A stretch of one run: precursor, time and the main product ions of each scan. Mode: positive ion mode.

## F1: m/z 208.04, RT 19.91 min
181.212:9.80
179.099:8.62
166.933:100.00
166.102:86.96
165.208:12.45
163.048:9.39
161.067:34.91
153.113:24.16
151.105:54.15
149.123:8.38
147.141:22.27
145.092:6.55
137.090:10.64
133.127:9.84
131.059:4.79
127.138:62.40
125.157:8.92
123.120:5.08

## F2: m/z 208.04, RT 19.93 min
181.189:18.05
178.885:9.74
166.947:100.00
166.028:65.72
165.159:12.71
163.126:17.02
161.048:30.00
156.137:12.12
153.156:26.78
151.074:46.90
149.165:12.84
147.098:33.59
145.110:10.73
137.033:17.42
135.119:16.05
133.137:12.27
127.157:80.27
125.142:22.44

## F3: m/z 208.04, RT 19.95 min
179.151:9.50
171.220:5.66
166.924:100.00
166.027:81.35
165.128:14.12
163.085:6.59
161.123:36.50
153.095:18.02
151.040:33.01
149.082:15.38
147.089:26.34
137.086:12.32
135.135:14.43
133.133:8.59
131.112:6.74
127.111:45.12
119.162:7.19
109.015:5.82

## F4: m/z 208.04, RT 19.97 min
181.092:6.26
179.016:14.49
177.919:11.46
176.191:5.58
175.198:5.50
171.123:8.65
166.894:100.00
165.881:50.78
165.045:14.44
163.099:12.70
161.014:29.57
153.083:16.24
150.981:20.59
145.131:10.71
137.127:15.45
135.070:10.38
133.063:10.16
127.094:53.22

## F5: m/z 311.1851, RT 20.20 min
275.215:2.79
265.164:47.07
255.081:25.29
237.060:100.00
219.164:2.10
209.076:24.88
167.120:2.78

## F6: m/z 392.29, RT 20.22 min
321.135:2.70
279.876:2.86
278.948:20.14
260.120:3.46
166.966:24.66
150.039:6.96
149.065:100.00

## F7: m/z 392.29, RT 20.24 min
321.070:2.65
280.094:2.75
278.887:18.13
260.746:2.10
260.216:3.20
166.992:20.85
150.039:6.67
149.034:100.00

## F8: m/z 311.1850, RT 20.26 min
269.745:2.33
265.099:100.00
255.060:13.95
237.070:71.83
209.087:7.29
180.981:3.72
167.073:3.69

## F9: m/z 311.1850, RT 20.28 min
265.130:100.00
255.122:16.85
237.094:85.99
219.142:2.20
209.083:9.90
180.995:3.77
167.060:3.25

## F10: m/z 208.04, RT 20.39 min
184.230:4.61
178.913:3.09
174.117:4.23
171.114:6.40
166.914:100.00
165.979:62.55
165.047:8.33
162.933:6.08
162.074:6.95
161.029:39.70
153.136:7.15
151.155:17.99
147.129:25.88
145.118:3.82
142.923:2.90
135.163:8.75
131.042:13.05
127.113:84.38

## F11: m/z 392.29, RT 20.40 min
321.211:3.07
279.942:2.30
278.948:21.13
259.819:2.17
166.978:22.83
150.039:7.33
149.002:100.00

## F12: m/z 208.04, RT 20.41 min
180.085:5.32
179.003:17.18
178.104:4.55
174.218:5.87
172.835:3.76
171.201:12.54
166.843:100.00
165.941:65.43
165.117:10.21
163.067:9.48
160.967:32.76
156.148:4.75
153.007:7.30
151.149:14.84
145.075:5.04
139.121:10.15
133.023:10.28
127.131:71.58

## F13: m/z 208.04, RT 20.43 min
190.062:3.90
180.155:3.91
178.821:7.44
175.094:8.65
166.907:100.00
165.985:55.66
165.159:12.37
162.955:4.99
161.077:28.49
153.020:5.25
151.168:8.79
149.057:6.71
148.184:3.11
145.120:5.28
135.057:4.00
131.063:4.17
127.130:51.71
93.120:4.42

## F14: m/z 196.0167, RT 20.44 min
167.173:11.56
154.954:100.00
153.938:56.05
153.016:3.78
150.180:3.36
149.095:9.21
139.111:11.33
135.176:3.43
125.129:6.71
109.115:6.97
95.121:2.94

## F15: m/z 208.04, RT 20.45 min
188.147:2.40
180.219:6.51
179.115:3.52
174.119:6.08
171.200:7.23
166.943:100.00
166.015:64.21
165.068:10.76
163.144:5.29
161.876:6.67
161.011:36.47
156.071:6.39
151.081:16.24
146.165:5.28
133.119:9.97
123.151:3.98
119.140:6.34
106.884:7.78

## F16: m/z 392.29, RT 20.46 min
321.113:3.49
278.937:19.93
167.004:24.78
150.016:7.53
149.076:100.00

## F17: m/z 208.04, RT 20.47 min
193.089:2.93
181.212:6.26
180.167:3.75
179.045:3.46
175.010:4.68
166.881:100.00
165.993:87.01
165.058:4.31
163.085:6.93
160.994:35.52
156.099:3.49
153.017:3.22
152.169:4.68
151.194:17.07
149.048:3.24
147.135:20.75
145.186:11.35
127.139:61.04

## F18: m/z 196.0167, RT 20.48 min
167.103:6.82
154.954:100.00
153.956:59.28
153.027:3.29
149.183:6.48
139.185:8.09
133.109:2.93
110.141:2.51
109.138:4.77
88.073:3.97

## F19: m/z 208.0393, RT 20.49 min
178.849:3.50
174.016:4.34
166.935:100.00
165.966:63.18
165.113:8.25
163.115:6.22
161.955:5.42
160.987:30.83
151.069:10.71
148.151:9.65
147.083:17.59
145.112:9.22
143.133:6.61
137.083:4.38
135.146:3.65
133.125:12.09
131.103:4.31
127.143:68.65

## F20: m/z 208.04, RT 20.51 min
181.180:5.26
179.135:9.92
177.827:7.57
171.091:5.60
166.950:100.00
166.025:74.02
165.082:18.36
163.042:4.61
161.051:46.85
157.120:3.58
156.158:5.29
151.141:11.36
148.074:3.97
147.129:21.41
145.135:5.02
135.157:5.03
119.134:3.79
83.042:5.16

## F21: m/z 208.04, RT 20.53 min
181.120:7.46
178.865:7.17
171.104:11.25
166.944:100.00
166.039:91.26
165.045:18.41
163.968:3.66
163.135:3.02
161.044:39.77
156.116:3.61
151.190:6.02
149.111:7.52
145.087:10.66
133.128:10.03
131.119:7.61
127.131:75.10
95.111:5.22
89.057:6.87

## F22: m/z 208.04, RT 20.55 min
181.088:4.15
178.956:11.71
171.206:6.51
166.913:95.36
166.047:100.00
165.142:7.12
163.034:7.71
162.010:5.15
160.977:41.36
153.196:5.36
149.144:7.37
147.117:33.54
135.174:6.20
131.038:3.67
127.122:81.20
125.100:5.52
122.894:3.88
89.052:5.93

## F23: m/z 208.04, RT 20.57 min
177.867:4.32
171.221:6.16
166.889:100.00
166.040:72.71
165.024:5.76
163.029:6.28
162.001:3.88
161.030:40.84
152.068:4.97
148.167:3.07
147.058:27.73
145.034:9.81
139.050:4.93
131.002:5.47
127.121:62.84
123.087:3.19
89.104:3.26
81.107:2.66

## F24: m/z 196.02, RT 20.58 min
174.971:2.41
168.186:2.61
167.062:5.11
154.974:100.00
153.979:52.69
152.803:2.04
151.170:2.65
149.089:4.66
141.126:2.09
134.109:2.16
88.074:2.24

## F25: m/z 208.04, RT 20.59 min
181.174:4.95
179.087:12.17
174.177:4.18
171.076:8.53
167.917:5.38
166.924:100.00
166.016:90.28
164.987:10.08
163.013:12.16
162.063:10.14
161.048:44.19
156.033:4.44
151.053:24.69
147.064:22.44
133.090:5.43
121.131:5.45
119.144:6.86
108.978:4.25

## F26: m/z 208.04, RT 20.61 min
177.835:8.85
175.942:5.64
174.054:4.73
172.053:8.37
167.807:5.63
166.892:100.00
166.021:53.27
165.129:14.17
163.109:4.55
162.027:5.57
160.974:41.33
155.974:3.62
151.145:11.06
147.059:22.49
135.159:4.24
133.075:7.60
127.097:54.93
104.998:4.35

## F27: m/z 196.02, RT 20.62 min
154.952:100.00
153.956:48.93
138.157:2.81
133.160:2.42

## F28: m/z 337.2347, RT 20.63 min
337.238:47.92
308.052:5.99
301.132:12.78
296.913:6.37
295.811:47.66
294.966:10.92
293.077:8.83
290.827:8.26
290.217:12.29
273.324:5.42
256.304:8.48
194.174:9.94
188.155:4.69
180.120:6.93
173.994:9.26
173.084:35.45
129.074:24.98
127.053:100.00

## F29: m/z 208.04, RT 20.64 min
181.074:4.68
179.083:8.12
175.206:4.13
168.151:4.52
166.873:100.00
166.013:65.72
165.040:15.93
163.044:9.37
162.106:4.36
161.004:31.49
151.160:11.44
149.195:6.09
147.153:22.30
145.135:7.69
133.084:4.24
131.128:8.06
127.128:60.94
111.137:5.03

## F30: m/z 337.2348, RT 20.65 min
301.128:19.18
295.909:30.88
294.999:12.84
294.068:3.07
292.259:4.54
291.063:11.06
290.113:3.71
279.129:6.77
273.105:4.84
265.165:4.35
256.230:7.25
226.967:3.94
174.142:3.81
173.129:27.27
145.120:5.08
129.070:40.67
128.014:4.81
127.047:100.00

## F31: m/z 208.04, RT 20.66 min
180.818:4.35
179.070:12.70
177.975:11.24
173.133:3.88
166.943:100.00
166.069:78.96
165.169:10.00
162.965:4.94
161.027:34.74
160.185:3.91
153.147:5.02
152.020:4.38
150.988:13.44
145.101:11.50
133.133:9.33
127.132:59.57
121.161:8.72
97.117:7.86

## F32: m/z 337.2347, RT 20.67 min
301.113:12.34
295.767:49.98
294.989:10.50
290.936:10.13
290.042:2.50
284.215:2.29
283.191:2.30
273.238:2.47
265.062:3.93
208.979:3.07
207.162:2.38
194.214:3.77
173.117:16.09
149.080:2.98
145.168:2.87
129.104:21.62
128.125:2.36
127.022:100.00

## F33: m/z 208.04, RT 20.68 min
180.219:5.81
178.188:11.43
175.131:9.55
166.955:100.00
165.992:94.92
164.926:11.64
164.002:3.28
163.001:4.39
160.989:28.76
156.090:3.87
153.146:5.04
151.136:12.34
150.049:2.84
145.100:9.07
135.071:3.78
127.134:71.58
94.942:5.82
89.122:4.18

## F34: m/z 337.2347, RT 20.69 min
301.312:23.30
296.922:9.55
295.773:57.52
295.119:20.21
293.241:5.15
291.028:25.20
290.019:8.33
283.061:4.64
278.953:3.63
277.016:5.62
255.029:3.60
232.992:4.27
231.285:3.72
213.115:3.34
203.065:3.70
173.135:16.76
127.899:4.50
127.037:100.00

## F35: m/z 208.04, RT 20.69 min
179.166:4.76
175.955:4.39
175.003:4.35
171.178:6.38
166.895:100.00
166.028:59.91
164.970:10.33
162.816:6.15
162.155:6.95
161.045:22.19
151.048:5.51
148.136:4.28
147.102:20.75
145.128:9.40
135.071:7.18
133.139:6.34
127.070:44.21
89.054:4.58

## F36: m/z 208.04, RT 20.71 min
179.180:5.48
178.005:5.76
176.032:3.29
174.919:4.57
170.081:4.20
167.792:3.35
166.983:100.00
166.000:59.42
165.110:8.87
162.954:6.73
161.854:5.77
161.032:34.18
153.130:8.62
151.022:11.49
147.112:14.53
145.143:10.03
135.027:5.52
109.133:6.28

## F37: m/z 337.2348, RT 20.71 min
301.884:4.17
301.285:9.77
296.864:6.95
295.855:63.04
295.328:10.64
294.773:9.83
293.158:4.17
290.864:11.44
283.050:4.14
277.081:7.04
273.233:10.11
264.023:4.92
256.197:9.04
255.165:5.16
173.130:11.42
135.047:4.13
129.041:20.87
127.028:100.00

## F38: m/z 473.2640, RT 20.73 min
461.894:18.33
432.867:54.49
431.714:18.88
431.128:100.00
428.143:19.03
427.197:76.27
426.194:38.67
416.113:15.76
415.286:40.97
413.201:30.62
398.852:23.52
393.466:13.66
379.318:14.44
360.925:14.78
351.337:16.88
341.009:17.19
241.197:16.02
227.155:16.36

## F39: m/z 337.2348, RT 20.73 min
309.343:5.57
301.347:10.68
300.140:5.18
296.960:7.09
295.804:76.61
295.003:13.57
294.340:4.36
293.132:7.78
290.983:8.80
290.112:5.82
288.946:6.06
255.096:4.93
233.253:4.94
197.251:4.16
191.017:3.83
129.063:29.91
128.032:8.31
127.075:100.00

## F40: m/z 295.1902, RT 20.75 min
267.138:3.58
259.156:3.32
249.060:9.59
239.090:40.16
225.113:2.09
221.045:100.00
203.103:13.33
195.193:4.52
193.167:6.14
179.107:3.36
175.118:4.73
161.094:5.03
139.127:5.74
137.164:2.11
85.070:3.22

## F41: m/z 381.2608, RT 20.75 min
340.008:2.98
339.071:13.00
173.087:12.54
172.005:6.53
171.043:100.00

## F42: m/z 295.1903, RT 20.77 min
267.105:3.83
259.080:3.20
249.175:9.89
239.089:40.77
225.006:2.59
221.067:100.00
203.071:12.22
195.168:4.40
193.155:6.17
179.103:3.84
175.140:4.93
161.064:5.03
139.145:5.65
137.110:2.21
85.103:3.20

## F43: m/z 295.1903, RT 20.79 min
267.169:3.59
259.179:2.59
249.160:9.11
239.080:40.28
225.040:2.49
221.017:100.00
203.121:11.90
195.175:4.25
193.137:6.08
179.069:3.41
175.072:4.62
161.108:5.38
139.159:4.80
137.137:2.19
85.034:3.19

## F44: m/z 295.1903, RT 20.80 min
267.125:3.31
259.120:2.74
249.121:8.71
239.076:38.48
221.091:100.00
203.116:11.32
195.128:3.10
193.092:5.85
185.052:2.06
179.070:3.54
175.080:3.88
161.097:4.40
139.121:5.21
137.143:2.18
85.079:3.12

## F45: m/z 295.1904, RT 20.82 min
267.101:3.66
259.117:2.16
249.101:8.91
239.093:38.75
224.972:2.57
221.089:100.00
203.078:11.10
195.147:3.84
193.101:6.61
179.104:3.40
175.117:4.81
161.052:4.72
139.103:5.31
137.068:2.12
85.068:2.86

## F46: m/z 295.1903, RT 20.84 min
267.111:3.81
259.172:2.94
249.169:10.33
239.099:41.55
225.092:2.59
221.027:100.00
203.076:12.81
195.177:3.98
193.171:5.91
185.114:2.15
179.047:3.61
175.082:4.96
161.099:5.44
139.139:5.29
137.105:2.96
85.054:3.49

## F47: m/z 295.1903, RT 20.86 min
267.124:3.89
259.127:3.12
249.170:10.88
239.071:40.33
225.048:2.29
221.063:100.00
203.069:13.18
195.202:4.46
193.105:6.18
179.045:4.36
175.093:5.49
161.084:5.17
139.139:4.94
137.072:2.15
85.104:3.27

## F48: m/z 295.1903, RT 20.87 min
267.147:3.25
259.130:2.56
249.156:9.51
239.045:38.35
225.036:2.70
221.043:100.00
203.082:11.97
195.157:4.01
193.135:5.67
185.094:2.24
179.054:3.81
175.040:3.93
161.058:4.38
139.134:4.93
137.110:2.42
85.087:2.77

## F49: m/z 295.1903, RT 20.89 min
267.226:3.02
259.112:2.92
249.085:10.71
239.076:43.26
221.045:100.00
203.063:13.73
195.159:4.46
193.082:6.49
179.103:3.42
175.127:4.38
161.032:4.88
139.100:5.05
85.100:2.88

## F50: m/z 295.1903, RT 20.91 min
267.121:3.26
259.112:3.97
249.136:10.06
239.108:39.92
225.004:2.13
221.119:100.00
203.082:12.74
195.117:4.59
193.055:6.08
179.163:4.01
175.115:4.76
161.066:4.74
139.142:5.87
137.117:2.18
85.067:2.97

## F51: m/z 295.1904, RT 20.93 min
267.089:4.39
259.138:2.42
249.104:10.46
239.088:38.53
225.089:2.10
221.050:100.00
203.118:12.30
195.072:3.58
193.074:6.10
179.104:3.43
175.098:4.39
161.049:4.60
139.142:5.33
137.061:2.26
85.069:2.98

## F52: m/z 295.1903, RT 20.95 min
267.135:4.22
259.163:3.17
249.134:9.77
239.041:40.67
237.112:2.15
225.098:2.01
221.065:100.00
203.130:12.18
195.140:4.25
193.087:5.80
179.061:3.62
175.080:4.61
161.132:4.53
139.166:4.97
137.147:2.26
85.063:3.04

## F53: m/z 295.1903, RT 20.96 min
267.144:4.92
259.141:3.09
249.148:10.22
239.081:42.65
225.020:2.35
221.076:100.00
203.045:13.35
195.165:4.47
193.118:7.60
179.086:3.73
175.087:5.20
161.069:4.59
139.068:4.78
137.096:2.28
85.065:3.67

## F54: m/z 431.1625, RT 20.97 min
406.902:3.21
395.129:3.90
391.040:10.36
390.063:100.00
389.163:74.12
387.179:2.71
386.031:6.27
384.980:11.52
384.023:2.75
383.255:3.45
373.707:3.37
371.028:3.64
356.179:2.26
348.947:2.51
346.123:3.05
338.114:3.83
289.072:2.84
185.028:11.13

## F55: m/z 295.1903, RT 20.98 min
267.152:5.73
259.100:2.63
249.142:9.74
239.042:43.14
225.036:2.58
221.033:100.00
203.102:12.12
195.105:4.16
193.059:6.63
179.087:3.59
175.120:4.30
161.071:4.91
139.114:4.55
137.071:2.03
85.077:3.57

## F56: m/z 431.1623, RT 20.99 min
407.801:5.56
400.969:4.06
395.107:3.86
390.990:8.19
389.981:78.66
389.059:100.00
387.931:3.63
386.797:5.62
385.067:15.60
384.381:2.60
371.293:2.69
369.179:2.94
367.290:2.50
360.894:3.27
328.264:2.38
308.045:2.44
298.029:2.64
294.334:2.45

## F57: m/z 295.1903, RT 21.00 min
267.155:6.50
259.150:3.14
249.101:10.15
239.112:43.16
225.049:2.40
221.071:100.00
203.059:11.69
195.096:3.97
193.095:5.50
179.111:4.17
175.127:4.09
161.074:4.29
139.150:4.52
137.067:2.34
85.115:2.83

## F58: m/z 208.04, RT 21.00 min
176.086:11.70
166.941:100.00
165.999:41.70
165.046:11.30
163.158:4.59
161.088:23.62
153.079:88.72
151.125:7.67
149.125:8.39
147.147:15.54
135.092:6.99
133.152:8.00
131.051:4.39
127.082:48.73
125.114:18.93
111.149:7.90
109.132:7.95
107.124:6.27

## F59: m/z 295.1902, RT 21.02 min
267.107:5.61
259.145:3.00
249.101:10.03
239.055:42.07
225.060:2.52
221.048:100.00
203.044:11.87
195.185:3.85
193.103:5.54
179.128:3.72
175.106:5.00
161.042:4.61
139.113:5.79
137.125:2.26
85.112:2.63

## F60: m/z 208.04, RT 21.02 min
181.231:18.59
179.022:10.28
176.051:12.38
171.181:4.18
167.022:100.00
165.952:57.23
165.047:7.09
163.157:9.76
161.009:32.84
153.103:60.99
151.035:8.69
149.184:5.56
148.003:4.56
147.186:16.56
135.099:12.44
125.107:21.50
118.077:4.35
111.068:4.98

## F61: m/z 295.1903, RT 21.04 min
267.181:5.82
259.155:2.27
249.137:8.81
239.038:38.57
225.067:2.60
221.038:100.00
203.113:11.51
195.156:3.87
193.097:6.44
179.016:3.79
175.103:4.30
161.113:4.54
139.108:5.10
85.083:3.18

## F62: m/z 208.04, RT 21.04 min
181.173:11.80
180.109:5.75
176.080:3.05
171.162:2.50
166.985:100.00
165.987:43.70
165.036:7.64
163.048:3.74
162.133:8.00
161.013:28.10
153.153:40.23
152.063:2.28
151.083:5.86
147.193:9.59
139.102:3.56
134.961:7.54
133.033:3.33
131.142:3.14

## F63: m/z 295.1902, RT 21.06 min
267.171:5.52
259.128:2.77
249.159:9.08
239.072:42.65
237.069:2.12
225.113:2.26
221.126:100.00
203.131:11.91
195.103:4.50
193.144:6.67
185.083:2.40
179.208:3.88
175.106:4.66
161.131:5.69
139.113:5.36
137.160:2.05
85.017:2.20

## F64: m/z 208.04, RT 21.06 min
181.177:7.89
176.000:13.29
175.155:3.74
172.168:4.21
171.217:4.05
166.940:100.00
166.033:60.25
165.164:10.63
161.999:2.92
160.994:24.61
155.996:3.32
153.055:23.18
151.123:12.56
148.978:6.45
147.108:13.75
144.977:4.17
125.133:5.89
107.035:3.36

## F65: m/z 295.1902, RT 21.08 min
267.160:4.32
259.140:3.32
249.121:10.30
239.117:40.36
225.024:2.30
221.062:100.00
203.082:12.71
195.157:4.53
193.131:7.21
179.094:3.28
175.114:4.39
161.054:5.04
139.133:5.39
137.100:2.38
85.079:2.67

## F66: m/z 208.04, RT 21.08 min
181.117:5.48
179.209:3.42
175.839:8.22
171.068:5.13
166.954:100.00
166.036:56.54
165.061:8.67
161.105:18.41
156.002:5.16
153.099:7.56
151.037:11.72
147.011:23.11
144.997:4.33
133.152:6.56
127.098:44.36
125.035:5.27
121.033:3.78
100.108:2.56

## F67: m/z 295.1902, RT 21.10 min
267.157:4.11
259.128:3.81
249.136:10.13
239.135:42.46
237.112:2.12
225.015:2.36
221.071:100.00
203.103:11.52
195.207:4.63
193.143:5.99
179.056:3.30
175.153:4.93
161.058:5.00
139.127:4.08
137.148:2.58
85.081:3.28

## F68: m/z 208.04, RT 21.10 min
179.090:4.37
176.085:3.63
171.198:5.17
170.168:3.60
166.994:100.00
165.962:65.97
165.169:16.20
163.164:11.88
161.074:26.29
158.990:5.12
151.018:16.60
149.174:6.68
148.110:3.51
147.192:17.61
145.140:7.41
132.978:5.22
127.135:65.62
123.119:4.98

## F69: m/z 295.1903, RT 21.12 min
267.163:4.47
259.074:4.06
249.164:10.36
239.096:40.67
225.057:2.62
221.098:100.00
203.074:12.40
195.099:3.73
193.091:7.17
179.128:4.16
175.105:4.20
161.080:4.66
139.134:4.92
137.141:2.51
85.085:3.06

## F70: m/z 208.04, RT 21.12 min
179.144:6.27
178.063:4.47
176.069:3.99
171.154:11.28
166.955:100.00
166.011:70.31
165.054:17.71
163.124:5.66
161.107:18.66
153.138:3.77
152.168:6.16
151.098:10.02
148.991:3.30
148.063:4.12
147.021:18.90
127.166:70.56
120.974:4.11
119.120:3.37

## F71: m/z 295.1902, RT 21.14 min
267.169:4.53
259.087:3.83
249.117:9.49
239.057:43.16
225.026:2.34
221.047:100.00
203.130:12.18
195.071:4.00
193.078:6.19
179.105:3.85
175.087:5.69
161.108:4.46
139.126:5.26
85.060:3.81

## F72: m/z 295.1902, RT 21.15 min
267.178:4.17
259.166:3.25
249.130:9.21
239.091:38.94
225.121:2.63
221.125:100.00
203.124:13.45
195.116:4.43
193.123:6.82
179.168:4.01
175.123:4.58
161.144:4.57
139.133:4.48
137.161:2.89
85.075:3.27

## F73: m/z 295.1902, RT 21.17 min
267.111:4.67
259.196:3.67
249.151:10.15
239.000:39.82
225.024:2.64
221.041:100.00
203.044:11.67
195.131:4.71
193.124:7.07
179.148:3.51
175.138:4.90
161.019:5.36
139.065:4.39
137.130:2.63
85.070:2.65

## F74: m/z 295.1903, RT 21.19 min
267.089:4.12
259.133:3.47
249.109:10.23
239.088:40.23
225.091:2.01
221.090:100.00
203.065:10.67
195.133:3.62
193.090:6.95
179.129:4.34
175.123:3.91
161.080:4.96
139.124:5.40

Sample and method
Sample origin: Thalassiosira pseudonana
Instrument: Thermo Scientific LTQ FT Ultra
Study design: The study characterizes dissolved organic matter produced by the diatom Thalassiosira pseudonana using untargeted metabolomics. It profiles both intracellular (endo) and extracellular (exo) metabolites.
Extract: 90:10 water:acetonitrile
Method: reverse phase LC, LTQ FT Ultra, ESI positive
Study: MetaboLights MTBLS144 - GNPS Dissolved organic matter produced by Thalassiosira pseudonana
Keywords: Thalassiosira pseudonana
MassIVE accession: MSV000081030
